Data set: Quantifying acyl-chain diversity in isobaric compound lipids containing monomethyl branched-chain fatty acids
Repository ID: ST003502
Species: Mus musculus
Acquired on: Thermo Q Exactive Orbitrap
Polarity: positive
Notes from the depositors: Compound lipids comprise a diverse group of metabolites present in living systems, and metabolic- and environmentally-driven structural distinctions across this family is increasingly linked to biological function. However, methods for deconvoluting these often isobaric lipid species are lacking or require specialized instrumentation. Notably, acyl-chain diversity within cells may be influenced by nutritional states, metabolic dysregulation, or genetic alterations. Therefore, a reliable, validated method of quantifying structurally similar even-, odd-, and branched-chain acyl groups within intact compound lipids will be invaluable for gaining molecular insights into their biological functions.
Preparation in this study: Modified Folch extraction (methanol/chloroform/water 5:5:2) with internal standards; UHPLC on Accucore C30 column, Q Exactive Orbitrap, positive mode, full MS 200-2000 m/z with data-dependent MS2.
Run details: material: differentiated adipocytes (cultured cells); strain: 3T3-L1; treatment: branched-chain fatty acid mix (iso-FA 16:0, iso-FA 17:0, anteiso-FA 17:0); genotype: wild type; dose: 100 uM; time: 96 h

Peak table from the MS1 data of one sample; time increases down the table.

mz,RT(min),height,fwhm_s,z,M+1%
808.7373,17.57,3.7e5,2,1,57
800.5192,17.61,6.5e5,8,1,50
848.7689,17.62,9.9e5,2,1,53
822.7531,17.63,1.2e6,2,1,52
850.7839,17.63,1.0e6,2,1,62
820.7375,17.63,8.7e5,2,1,61
728.5215,17.63,7.5e5,8,1,52
876.7998,17.63,6.0e5,2,1,68
836.7689,17.63,4.5e5,2,1,48
846.7533,17.63,4.3e5,2,1,58
556.5290,17.63,3.7e5,7,1,33
878.8146,17.63,3.7e5,2,1,48
864.7993,17.63,3.5e5,2,1,59
834.7534,17.63,3.5e5,2,1,53
874.7849,17.63,3.3e5,2,1,58
547.4714,17.63,3.1e5,8,-,-
794.7225,17.63,3.1e5,2,1,56
822.7532,17.69,2.2e6,3,1,53
848.7691,17.69,1.9e6,3,1,60
820.7377,17.69,1.9e6,3,1,58
850.7840,17.69,1.6e6,3,1,59
824.7672,17.69,9.9e5,3,1,42
876.8000,17.69,8.3e5,3,1,62
846.7535,17.69,7.9e5,3,1,61
836.7689,17.69,7.9e5,3,1,52
834.7536,17.69,6.7e5,3,1,53
818.7225,17.69,6.5e5,3,1,51
794.7221,17.69,6.0e5,3,1,52
808.7379,17.69,5.4e5,3,1,51
878.8145,17.69,5.4e5,3,1,46
862.7846,17.69,5.1e5,3,1,49
874.7848,17.69,4.7e5,3,1,67
864.7993,17.69,4.5e5,3,1,61
792.7068,17.69,4.2e5,3,1,52
796.7368,17.69,3.3e5,3,1,57
716.5216,17.71,1.4e6,9,1,41
780.5401,17.71,8.1e5,15,1,46
597.4869,17.72,4.5e5,7,1,45
520.4353,17.75,4.7e5,45,-,-
717.5535,17.79,8.1e5,7,1,44
449.3596,17.81,1.2e6,7,-,-
500.4664,17.81,3.2e5,8,1,35
472.4353,17.81,2.1e6,8,1,34
444.4039,17.81,4.6e5,8,1,34
315.2523,17.82,5.5e5,8,-,-
859.6049,17.83,4.7e5,39,-,-
469.3280,17.84,1.7e6,39,1,31
534.4509,17.84,4.5e5,62,-,-
485.3021,17.84,3.0e5,37,1,28
547.4714,17.86,4.7e5,7,-,-
780.4542,17.89,4.8e5,8,-,-
736.4902,17.91,3.4e6,7,1,45
493.4071,17.91,1.4e6,233,-,-
381.3146,17.91,3.2e5,7,1,29
758.4722,17.91,9.3e5,7,1,47
822.7530,17.93,1.4e6,3,1,50
848.7687,17.93,1.2e6,3,1,54
850.7839,17.93,1.0e6,3,1,58
820.7377,17.93,1.0e6,3,1,57
824.7671,17.93,6.4e5,3,1,40
836.7686,17.93,5.8e5,3,1,53
876.7998,17.93,5.4e5,3,1,69
834.7535,17.93,4.1e5,3,1,47
846.7535,17.93,4.0e5,3,1,66
794.7218,17.93,3.6e5,3,1,60
862.7848,17.93,3.6e5,3,1,62
878.8148,17.93,3.6e5,3,1,63
818.7225,17.93,3.2e5,3,1,52
864.7997,17.93,3.2e5,3,1,67
512.5030,18.02,2.4e6,8,1,35
678.5056,18.02,8.2e5,9,1,44
697.5245,18.04,1.3e6,8,1,47
822.7531,18.05,1.2e6,3,1,55
820.7376,18.05,1.1e6,3,1,50
848.7687,18.05,1.1e6,3,1,52
850.7837,18.05,9.3e5,4,1,53
826.5347,18.05,8.5e5,8,1,46
597.4870,18.05,5.4e5,5,1,45
876.7998,18.05,4.9e5,4,1,56
429.3719,18.05,4.9e5,9,1,28
846.7530,18.05,4.1e5,3,1,56
834.7532,18.05,3.9e5,4,1,46
836.7682,18.05,3.8e5,3,1,60
794.7219,18.05,3.5e5,3,1,49
818.7219,18.05,3.4e5,2,1,64
862.7847,18.05,3.4e5,3,1,45
854.5678,18.05,3.2e5,6,1,57
766.5370,18.07,3.1e6,7,1,48
788.5188,18.07,5.3e5,7,1,44
776.5188,18.07,3.4e5,15,1,55
339.2886,18.10,6.1e5,15,1,22
311.2573,18.11,5.2e5,10,1,20
623.5025,18.11,4.2e5,9,1,42
506.4196,18.13,5.3e5,65,-,-
726.5033,18.14,2.1e6,7,1,41
794.4913,18.14,3.3e5,7,1,41
924.2686,18.17,7.9e5,8,1,89
791.5270,18.17,3.5e5,6,-,-
561.4870,18.17,3.1e5,7,1,41
739.5124,18.18,4.3e5,8,1,49
792.5533,18.19,1.3e6,9,1,55
742.5364,18.19,9.1e5,10,-,-
821.5099,18.21,5.1e5,11,-,-
1453.0697,18.21,3.9e5,5,1,79
810.4777,18.22,4.2e5,12,1,47
1431.0890,18.22,3.5e5,5,1,103
1460.0675,18.25,2.7e6,5,1,86
768.4920,18.25,1.5e6,9,1,57
1482.0492,18.25,1.4e6,6,1,87
820.5065,18.25,1.3e6,10,-,-
753.0203,18.25,7.3e5,6,1,16
1117.2838,18.25,5.3e5,5,2,96
822.7518,18.26,1.8e6,3,1,59
820.7369,18.26,1.7e6,5,1,53
848.7694,18.26,1.5e6,4,1,50
850.7830,18.26,1.4e6,3,1,50
846.7529,18.26,7.3e5,6,-,-
611.5027,18.26,6.8e5,8,1,44
876.7986,18.26,6.5e5,5,-,-
794.7212,18.26,6.5e5,6,1,48
836.7681,18.26,5.6e5,5,1,80
818.7217,18.26,5.1e5,6,1,66
808.7362,18.26,4.3e5,5,-,-
792.7063,18.26,4.2e5,5,-,-
874.7829,18.26,4.1e5,7,1,68
878.8141,18.26,4.0e5,5,1,52
834.7538,18.26,3.5e5,5,1,76
864.8000,18.26,3.4e5,5,1,43
1153.7193,18.28,1.3e6,8,1,73
461.3617,18.28,6.7e5,47,1,31
794.5535,18.28,5.8e5,11,1,59
830.5685,18.28,5.7e5,8,-,-
700.5718,18.28,5.0e5,7,-,-
520.5080,18.28,4.8e5,8,1,35
682.5610,18.29,3.7e5,7,-,-
1510.0868,18.29,3.1e5,5,1,109
1175.7010,18.30,7.3e5,8,1,61
831.5709,18.31,3.4e5,8,1,55
802.5344,18.32,3.0e6,7,-,-
784.4876,18.35,1.2e6,6,1,45
712.4902,18.35,6.9e5,6,1,48
724.4908,18.35,5.1e5,7,1,42
806.4701,18.35,3.8e5,7,1,63
822.7528,18.39,7.3e5,3,1,51
820.7374,18.39,6.1e5,3,1,53
848.7688,18.39,5.6e5,3,1,61
876.7993,18.39,3.2e5,3,-,-
851.7877,18.39,3.1e5,3,-,-
836.7690,18.39,3.0e5,3,-,-
608.4641,18.41,5.8e5,7,1,36
716.5224,18.41,3.2e5,8,1,50
750.5056,18.43,9.6e5,7,1,43
720.4957,18.43,4.0e5,7,1,47
662.4745,18.44,3.7e5,8,1,41
822.7526,18.47,1.6e6,3,1,57
850.7840,18.47,1.4e6,3,1,55
848.7687,18.47,1.4e6,3,1,60
820.7377,18.47,1.3e6,3,1,58
531.4070,18.47,8.6e5,14,1,39
824.7670,18.47,8.1e5,3,1,43
876.7992,18.47,7.0e5,3,1,66
836.7689,18.47,6.7e5,3,1,50
846.7536,18.47,6.1e5,3,-,-
794.7218,18.47,5.3e5,4,-,-
834.7536,18.47,4.9e5,4,1,69
878.8151,18.47,4.8e5,3,1,55
862.7844,18.47,4.5e5,3,1,55
808.7377,18.47,4.4e5,4,-,-
818.7211,18.47,4.4e5,5,-,-
864.8006,18.47,4.1e5,3,-,-
874.7840,18.47,4.0e5,4,-,-
792.5526,18.48,3.2e6,8,1,52
677.5581,18.48,4.5e5,8,1,37
778.5344,18.50,2.5e6,8,1,49
814.5342,18.50,5.8e5,7,1,46
742.5372,18.51,1.5e6,8,1,49
732.4537,18.51,9.2e5,7,1,40
710.4721,18.53,3.5e6,7,1,43
610.5759,18.53,1.4e6,7,1,41
1375.9748,18.53,3.3e5,6,1,87
1397.9558,18.53,3.0e5,6,1,110
547.4714,18.54,9.2e5,7,1,33
481.4719,18.54,6.3e5,8,1,36
714.5031,18.55,9.5e5,7,1,46
818.5678,18.57,1.8e6,8,1,53
750.5428,18.57,3.4e5,6,1,58
611.5029,18.57,3.2e5,7,1,41
760.4876,18.58,1.6e6,7,1,44
822.7521,18.58,5.6e5,3,-,-
820.7372,18.58,4.8e5,4,1,56
848.7691,18.58,4.6e5,4,1,73
850.7829,18.58,4.3e5,7,-,-
818.5106,18.60,3.4e5,7,1,66
703.5736,18.63,7.1e5,10,-,-
575.5025,18.64,1.6e6,9,1,37
764.5217,18.64,9.7e5,7,-,-
1498.0822,18.64,6.8e5,5,1,79
1222.8478,18.64,4.1e5,6,1,80
640.5863,18.64,3.6e5,11,1,53
1194.8167,18.66,1.8e6,7,1,87
